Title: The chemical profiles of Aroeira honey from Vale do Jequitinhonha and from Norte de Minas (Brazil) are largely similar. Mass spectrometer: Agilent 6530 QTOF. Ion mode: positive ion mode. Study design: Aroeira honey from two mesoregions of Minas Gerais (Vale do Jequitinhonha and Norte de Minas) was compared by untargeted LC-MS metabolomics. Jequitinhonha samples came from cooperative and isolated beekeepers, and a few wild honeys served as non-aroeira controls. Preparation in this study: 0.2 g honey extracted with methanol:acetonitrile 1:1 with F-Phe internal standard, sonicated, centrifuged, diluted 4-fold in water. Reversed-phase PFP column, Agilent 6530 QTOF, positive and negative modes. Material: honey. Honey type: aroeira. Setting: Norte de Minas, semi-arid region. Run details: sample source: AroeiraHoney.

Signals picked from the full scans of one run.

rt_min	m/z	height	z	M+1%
6.56	204.102	1.5e3	-	-
6.56	174.092	1.4e3	-	-
6.56	730.166	1.3e3	-	-
6.56	509.149	1.3e3	-	-
6.56	491.121	1.3e3	-	-
6.56	715.200	2.8e3	-	-
6.56	143.058	2.8e3	-	-
6.56	492.120	2.8e3	-	-
6.56	262.963	2.5e3	-	-
6.56	721.215	2.0e3	-	-
6.56	112.041	2.0e3	-	-
6.56	368.095	1.8e3	-	-
6.56	381.133	1.7e3	-	-
6.56	260.079	1.6e3	-	-
6.57	180.959	3.4e3	-	-
6.57	133.084	3.3e3	-	-
6.57	382.059	3.1e3	-	-
6.57	731.170	3.1e3	1	34
6.57	322.129	2.8e3	-	-
6.57	277.030	2.6e3	-	-
6.57	700.235	2.4e3	-	-
6.57	181.967	2.3e3	-	-
6.57	195.015	2.1e3	-	-
6.57	217.104	1.7e3	-	-
6.57	197.004	1.4e3	-	-
6.57	230.080	1.4e3	-	-
6.57	314.101	1.4e3	-	-
6.57	209.100	1.3e3	-	-
6.57	280.118	1.3e3	-	-
6.57	246.985	1.2e3	-	-
6.58	200.963	2.8e3	-	-
6.58	141.055	2.8e3	-	-
6.58	291.020	2.2e3	-	-
6.58	228.103	1.9e3	-	-
6.58	134.975	1.7e3	-	-
6.58	196.954	1.5e3	-	-
6.58	294.066	1.4e3	-	-
6.59	516.207	3.8e3	-	-
6.59	420.127	2.7e3	-	-
6.59	306.135	2.0e3	-	-
6.59	381.051	1.9e3	-	-
6.59	106.981	1.9e3	-	-
6.60	396.130	3.8e3	1	24
6.60	677.240	2.3e3	-	-
6.60	679.231	2.1e3	1	43
6.60	544.113	1.9e3	-	-
6.60	291.044	1.2e3	-	-
6.61	855.271	4.9e3	1	43
6.61	276.055	3.4e3	-	-
6.61	330.067	3.1e3	-	-
6.61	871.244	2.0e3	1	46
6.61	188.069	1.3e3	-	-
6.61	616.222	2.0e3	1	43
6.61	701.223	1.8e3	-	-
6.62	528.143	4.2e3	-	-
6.62	106.067	3.6e3	-	-
6.62	210.050	1.5e3	-	-
6.62	839.291	1.4e3	-	-
6.62	315.105	1.2e3	-	-
6.63	531.167	5.5e3	-	-
6.63	102.047	2.8e3	-	-
6.63	148.077	2.6e3	-	-
6.63	353.134	1.8e3	-	-
6.63	630.239	1.6e3	-	-
6.64	369.114	2.3e3	-	-
6.64	255.982	1.5e3	-	-
6.64	456.123	1.4e3	-	-
6.64	339.106	1.4e3	-	-
6.65	454.171	4.1e3	1	43
6.65	453.101	1.7e3	-	-
6.66	420.039	1.3e3	-	-
6.67	529.149	1.6e3	-	-
6.67	145.050	1.6e3	-	-
6.67	367.099	2.1e3	-	-
6.67	293.179	1.4e3	-	-
6.68	321.145	3.5e3	-	-
6.68	233.092	1.5e3	-	-
6.68	325.151	1.2e3	-	-
6.69	320.126	2.8e3	-	-
6.69	302.113	2.5e3	-	-
6.69	662.266	1.4e3	-	-
6.69	119.050	1.4e3	-	-
6.70	293.064	2.1e3	-	-
6.70	501.215	1.4e3	-	-
6.70	564.171	1.2e3	-	-
6.71	271.082	2.4e3	-	-
6.71	176.071	2.2e3	-	-
6.71	376.161	1.6e3	-	-
6.71	469.190	1.3e3	-	-
6.71	580.165	1.3e3	-	-
6.72	188.071	2.6e3	-	-
6.72	551.184	2.2e3	-	-
6.72	564.164	1.2e3	-	-
6.72	173.071	4.1e3	-	-
6.72	511.191	2.3e3	-	-
6.72	496.187	1.8e3	-	-
6.72	551.190	1.7e3	-	-
6.72	482.197	1.5e3	-	-
6.72	146.060	1.2e3	-	-
6.73	160.076	3.5e3	-	-
